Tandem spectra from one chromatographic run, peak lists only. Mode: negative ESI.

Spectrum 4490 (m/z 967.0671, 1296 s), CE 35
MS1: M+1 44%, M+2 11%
mz,intensity
301.270,17
449.996,16
602.826,17
633.094,40
784.168,12
818.457,8
822.844,10
861.276,14
866.098,25
887.749,67
905.963,81
913.784,12
923.474,36
931.725,31
933.588,11
935.067,40
935.878,12
949.045,100
949.926,84

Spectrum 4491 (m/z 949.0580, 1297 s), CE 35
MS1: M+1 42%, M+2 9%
mz,intensity
298.997,10
884.858,3
902.720,7
912.753,74
930.734,100

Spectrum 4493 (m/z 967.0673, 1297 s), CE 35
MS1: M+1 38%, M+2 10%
mz,intensity
300.851,4
301.958,4
303.238,5
435.111,7
446.074,4
551.201,5
600.528,10
628.974,8
633.170,6
635.136,6
736.903,3
766.224,4
814.862,8
886.732,6
904.722,33
922.789,11
930.942,8
934.620,52
948.698,100

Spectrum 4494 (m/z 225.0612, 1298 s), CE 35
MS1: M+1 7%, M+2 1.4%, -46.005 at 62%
mz,intensity
178.913,100
207.085,4

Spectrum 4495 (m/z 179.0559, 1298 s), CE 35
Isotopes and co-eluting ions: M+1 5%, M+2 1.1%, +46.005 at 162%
mz,intensity
71.040,7
87.001,14
89.042,80
101.059,13
106.909,7
113.019,21
118.996,53
125.056,8
130.891,25
135.029,6
142.971,100
148.934,10
161.033,96

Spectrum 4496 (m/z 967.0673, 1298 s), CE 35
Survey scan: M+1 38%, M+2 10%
mz,intensity
602.937,19
603.629,7
720.014,9
736.139,5
772.111,6
905.773,54
923.475,6
931.384,8
935.919,42
949.858,100

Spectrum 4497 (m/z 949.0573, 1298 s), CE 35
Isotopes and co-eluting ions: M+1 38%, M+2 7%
mz,intensity
299.025,10
600.999,3
902.900,9
912.735,62
930.767,100

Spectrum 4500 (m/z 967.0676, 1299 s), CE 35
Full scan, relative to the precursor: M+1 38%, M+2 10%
mz,intensity
300.724,8
603.819,8
612.505,6
646.726,6
825.970,4
889.064,8
904.741,23
905.404,5
916.657,6
934.524,28
946.883,5
948.836,100

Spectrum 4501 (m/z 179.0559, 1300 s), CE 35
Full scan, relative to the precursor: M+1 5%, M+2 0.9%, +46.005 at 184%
mz,intensity
58.994,3
70.934,11
87.040,12
88.910,85
101.080,13
112.975,23
118.890,47
125.038,5
130.922,22
135.008,5
143.072,92
148.979,12
161.011,100

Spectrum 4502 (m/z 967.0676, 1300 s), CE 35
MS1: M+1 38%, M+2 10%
mz,intensity
582.637,10
632.013,14
736.241,14
795.390,12
872.757,6
887.762,5
905.796,52
934.633,27
935.861,48
948.889,16
949.692,100

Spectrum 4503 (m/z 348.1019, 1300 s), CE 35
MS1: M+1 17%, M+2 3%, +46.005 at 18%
mz,intensity
207.059,100
304.033,82

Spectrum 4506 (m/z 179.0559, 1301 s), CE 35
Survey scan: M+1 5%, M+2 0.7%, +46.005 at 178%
mz,intensity
71.099,5
87.046,16
89.011,96
101.095,14
106.875,16
113.076,24
118.956,54
125.089,4
130.877,27
135.037,7
143.107,100
148.894,14
161.014,97

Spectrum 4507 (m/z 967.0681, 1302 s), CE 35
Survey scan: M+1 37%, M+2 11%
mz,intensity
301.036,17
316.789,4
357.062,6
406.304,6
463.090,12
493.244,11
494.709,5
544.055,4
557.192,6
591.154,8
600.526,16
617.365,16
734.970,7
815.067,7
842.781,11
865.123,8
887.001,19
904.742,31
917.174,9
934.831,100
948.772,77
949.461,6

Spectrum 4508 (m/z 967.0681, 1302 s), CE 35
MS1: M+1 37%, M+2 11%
mz,intensity
300.956,14
446.296,7
464.019,8
495.257,7
501.072,5
568.693,9
629.812,15
664.111,7
793.238,11
837.448,10
845.964,7
887.221,30
890.196,10
905.988,33
934.341,32
935.369,32
949.842,100

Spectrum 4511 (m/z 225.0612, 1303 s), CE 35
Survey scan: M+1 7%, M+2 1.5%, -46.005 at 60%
mz,intensity
179.031,100
207.049,4

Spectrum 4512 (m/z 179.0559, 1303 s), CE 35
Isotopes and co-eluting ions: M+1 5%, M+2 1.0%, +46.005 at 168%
mz,intensity
59.076,3
87.017,18
89.030,100
101.064,13
113.082,17
119.081,37
125.153,6
131.037,29
135.056,6
143.080,92
149.037,12
159.017,4
160.992,97

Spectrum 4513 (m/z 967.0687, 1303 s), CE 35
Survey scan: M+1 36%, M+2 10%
mz,intensity
273.232,5
301.201,15
302.044,16
462.187,4
764.907,3
895.231,8
904.882,19
922.956,5
931.002,15
933.757,4
934.787,85
939.008,4
948.778,100

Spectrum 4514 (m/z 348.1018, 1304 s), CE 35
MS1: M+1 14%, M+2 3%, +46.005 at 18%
mz,intensity
207.084,100
304.071,87

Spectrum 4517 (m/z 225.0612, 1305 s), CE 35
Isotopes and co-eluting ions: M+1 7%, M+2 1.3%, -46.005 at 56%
mz,intensity
178.961,100
207.068,4

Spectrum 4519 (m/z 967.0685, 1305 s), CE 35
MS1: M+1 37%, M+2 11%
mz,intensity
276.336,9
293.992,7
302.155,23
443.031,9
494.957,21
570.826,8
583.073,9
608.213,7
616.899,6
653.323,6
735.169,10
866.932,6
879.041,7
887.083,10
893.043,9
904.508,25
905.135,29
912.847,7
922.706,10
930.973,19
934.818,25
948.705,100

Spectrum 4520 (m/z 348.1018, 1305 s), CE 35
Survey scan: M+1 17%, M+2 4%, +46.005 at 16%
mz,intensity
207.061,100
304.042,81

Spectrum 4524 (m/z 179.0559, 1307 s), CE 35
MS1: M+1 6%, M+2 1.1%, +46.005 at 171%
mz,intensity
71.014,12
87.066,14
89.047,87
101.027,10
112.981,19
118.905,48
125.000,6
131.004,28
135.060,5
142.968,95
149.001,19
159.011,4
161.015,100

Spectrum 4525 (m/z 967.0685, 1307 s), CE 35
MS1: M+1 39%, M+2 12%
mz,intensity
301.026,40
301.804,8
302.924,21
316.329,4
432.749,9
559.249,5
566.923,4
587.099,6
591.001,6
665.099,7
721.179,9
768.700,9
858.836,6
887.008,16
890.833,10
904.254,10
904.880,27
921.264,6
923.055,7
930.805,6
935.038,38
948.671,100

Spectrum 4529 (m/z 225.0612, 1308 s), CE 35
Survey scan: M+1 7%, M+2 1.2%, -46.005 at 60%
mz,intensity
178.961,100
207.162,4

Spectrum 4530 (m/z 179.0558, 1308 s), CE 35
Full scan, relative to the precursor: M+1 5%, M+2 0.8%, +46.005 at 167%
mz,intensity
71.091,10
87.066,17
88.940,84
101.001,9
113.025,17
118.997,53
125.097,6
130.926,21
134.952,5
143.080,100
149.072,11
159.077,5
160.935,98

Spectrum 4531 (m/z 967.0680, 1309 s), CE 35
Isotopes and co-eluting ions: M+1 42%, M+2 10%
mz,intensity
301.107,20
302.050,4
317.205,5
664.406,12
752.851,7
886.940,5
904.976,19
921.115,4
930.373,14
934.847,19
948.756,100

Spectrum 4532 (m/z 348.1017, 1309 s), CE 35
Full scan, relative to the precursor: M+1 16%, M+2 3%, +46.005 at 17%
mz,intensity
207.027,100
304.060,83

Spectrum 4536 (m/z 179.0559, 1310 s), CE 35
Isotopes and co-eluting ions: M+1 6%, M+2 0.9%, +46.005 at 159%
mz,intensity
71.067,10
87.071,16
88.996,85
101.041,10
106.928,5
112.938,15
117.034,4
119.013,71
125.058,4
130.895,29
135.061,7
142.995,100
148.871,12
161.143,88

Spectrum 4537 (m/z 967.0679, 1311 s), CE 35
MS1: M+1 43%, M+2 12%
mz,intensity
282.758,8
301.052,24
301.962,16
444.950,6
494.092,7
590.121,8
613.845,25
679.025,9
737.383,7
752.640,7
761.631,8
780.558,10
796.999,7
798.976,8
815.322,8
887.005,13
904.530,13
921.231,13
922.629,8
934.988,18
948.716,100
949.359,11

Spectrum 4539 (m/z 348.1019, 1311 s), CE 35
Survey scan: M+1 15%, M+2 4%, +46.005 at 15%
mz,intensity
207.076,100
304.045,86

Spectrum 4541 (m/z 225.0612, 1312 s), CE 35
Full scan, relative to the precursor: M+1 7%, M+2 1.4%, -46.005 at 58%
mz,intensity
178.949,100
207.132,4

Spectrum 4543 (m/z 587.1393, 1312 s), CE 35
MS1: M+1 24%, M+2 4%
mz,intensity
245.118,7
271.134,3
289.082,100
297.127,7
315.052,10
435.060,35
449.078,21
461.110,5

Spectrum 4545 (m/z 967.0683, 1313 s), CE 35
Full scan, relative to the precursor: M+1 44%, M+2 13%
mz,intensity
301.368,20
435.132,6
600.353,3
601.968,6
604.456,5
787.355,7
805.191,6
838.404,8
881.629,18
886.720,13
904.787,7
922.148,3
930.801,4
934.973,27
936.207,11
948.736,100

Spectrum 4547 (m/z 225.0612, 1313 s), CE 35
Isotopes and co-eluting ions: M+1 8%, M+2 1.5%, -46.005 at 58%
mz,intensity
179.060,100
207.062,4

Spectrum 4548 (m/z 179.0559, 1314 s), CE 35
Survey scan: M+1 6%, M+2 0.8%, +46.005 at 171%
mz,intensity
71.018,8
87.105,16
88.995,88
101.105,13
113.003,20
118.981,50
125.030,5
131.053,24
135.070,4
143.053,100
148.953,15
160.976,83

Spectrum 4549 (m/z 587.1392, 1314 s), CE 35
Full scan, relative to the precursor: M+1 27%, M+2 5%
mz,intensity
245.194,8
271.170,3
289.085,100
297.041,7
315.138,9
435.062,37
449.126,21
461.139,4

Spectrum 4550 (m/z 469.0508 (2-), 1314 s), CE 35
mz,intensity
168.985,28
317.105,8
384.207,7
393.153,100
617.029,12
768.893,83
769.946,27

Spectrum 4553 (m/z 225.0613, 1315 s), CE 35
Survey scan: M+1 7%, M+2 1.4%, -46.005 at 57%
mz,intensity
178.959,100
207.032,3

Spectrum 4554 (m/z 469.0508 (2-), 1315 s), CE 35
mz,intensity
168.979,29
317.032,8
384.219,5
393.156,100
617.004,12
768.974,86
769.962,24

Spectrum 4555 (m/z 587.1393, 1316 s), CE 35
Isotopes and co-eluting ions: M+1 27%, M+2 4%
mz,intensity
245.067,8
271.103,4
289.080,100
297.127,7
315.179,10
435.066,38
449.072,22
461.104,5

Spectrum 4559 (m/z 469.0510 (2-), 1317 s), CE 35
mz,intensity
169.032,26
317.244,8
384.214,6
393.222,100
617.009,11
768.897,77
769.961,26

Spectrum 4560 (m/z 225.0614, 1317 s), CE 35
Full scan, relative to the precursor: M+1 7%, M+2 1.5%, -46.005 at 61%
mz,intensity
178.958,100
207.084,4

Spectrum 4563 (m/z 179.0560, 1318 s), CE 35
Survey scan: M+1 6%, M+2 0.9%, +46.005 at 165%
mz,intensity
87.062,17
88.937,88
100.968,11
113.128,14
118.924,52
124.995,7
130.968,24
135.034,7
143.021,93
148.954,18
160.963,100

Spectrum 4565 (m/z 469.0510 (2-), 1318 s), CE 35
mz,intensity
169.067,27
317.074,9
384.269,6
393.142,100
617.059,10
768.935,79
770.035,23

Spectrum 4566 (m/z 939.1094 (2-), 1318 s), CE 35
mz,intensity
617.144,8
768.936,100
786.965,10

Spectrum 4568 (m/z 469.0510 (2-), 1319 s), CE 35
mz,intensity
169.041,28
317.263,9
384.183,7
393.215,100
617.027,9
769.016,71
769.975,25
771.005,6

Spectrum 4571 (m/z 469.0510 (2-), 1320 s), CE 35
mz,intensity
169.057,27
317.089,8
384.057,6
393.171,100
617.036,12
618.074,3
768.919,79
769.966,25

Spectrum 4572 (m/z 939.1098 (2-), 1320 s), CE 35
mz,intensity
617.152,8
768.917,100
786.906,9

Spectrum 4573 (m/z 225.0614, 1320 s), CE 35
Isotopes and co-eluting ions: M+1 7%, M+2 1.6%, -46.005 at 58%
mz,intensity
178.922,100
207.077,3

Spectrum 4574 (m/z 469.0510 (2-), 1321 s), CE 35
mz,intensity
169.028,27
317.165,9
384.061,4
393.185,100
394.135,3
617.025,9
768.949,75
769.957,25
770.959,5

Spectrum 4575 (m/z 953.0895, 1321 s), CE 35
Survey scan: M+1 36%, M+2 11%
mz,intensity
908.938,4
916.896,14
934.798,100

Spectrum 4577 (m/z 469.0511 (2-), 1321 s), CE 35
mz,intensity
169.009,28
317.252,9
384.217,6
393.183,100
459.278,3
617.019,12
768.998,81
770.004,24

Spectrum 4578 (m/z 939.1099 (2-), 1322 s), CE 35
mz,intensity
617.054,8
768.956,100
787.046,9

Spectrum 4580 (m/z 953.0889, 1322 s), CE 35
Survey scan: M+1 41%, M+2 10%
mz,intensity
909.038,4
916.869,11
934.826,100

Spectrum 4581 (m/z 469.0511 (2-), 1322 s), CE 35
mz,intensity
168.997,30
317.101,5
384.220,8
393.184,100
617.110,9
768.965,76
769.936,24
770.939,6

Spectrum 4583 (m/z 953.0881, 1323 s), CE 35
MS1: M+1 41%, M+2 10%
mz,intensity
909.055,3
916.911,13
934.816,100

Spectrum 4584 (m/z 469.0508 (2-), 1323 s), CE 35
mz,intensity
168.987,28
317.262,10
384.206,7
393.157,100
459.541,7
616.977,11
768.935,75
769.957,23

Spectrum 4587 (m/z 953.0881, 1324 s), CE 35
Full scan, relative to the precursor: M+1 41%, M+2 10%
mz,intensity
909.980,4
918.020,13
935.173,10
935.874,100

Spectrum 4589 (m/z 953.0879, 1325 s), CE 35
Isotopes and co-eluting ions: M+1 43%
mz,intensity
909.012,4
916.906,14
934.783,100

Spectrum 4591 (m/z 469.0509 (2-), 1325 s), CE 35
mz,intensity
168.985,31
317.094,7
384.110,3
393.172,100
454.545,4
459.560,8
617.047,12
618.094,3
768.905,78
770.043,26

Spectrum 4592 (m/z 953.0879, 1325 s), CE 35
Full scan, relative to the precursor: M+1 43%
mz,intensity
917.779,17
935.075,19
935.833,100

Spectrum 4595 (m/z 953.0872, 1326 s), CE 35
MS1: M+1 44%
mz,intensity
908.892,3
916.872,14
934.816,100

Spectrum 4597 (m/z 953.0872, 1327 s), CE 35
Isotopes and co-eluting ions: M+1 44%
mz,intensity
916.936,3
917.964,15
935.013,36
935.825,100

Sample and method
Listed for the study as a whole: Jatropha curcas, blank sample
Instrument: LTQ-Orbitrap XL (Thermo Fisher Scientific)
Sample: dev stage: stage 3; isolate: KDRI2022_SE15_JC0003; tissue: fruit
Data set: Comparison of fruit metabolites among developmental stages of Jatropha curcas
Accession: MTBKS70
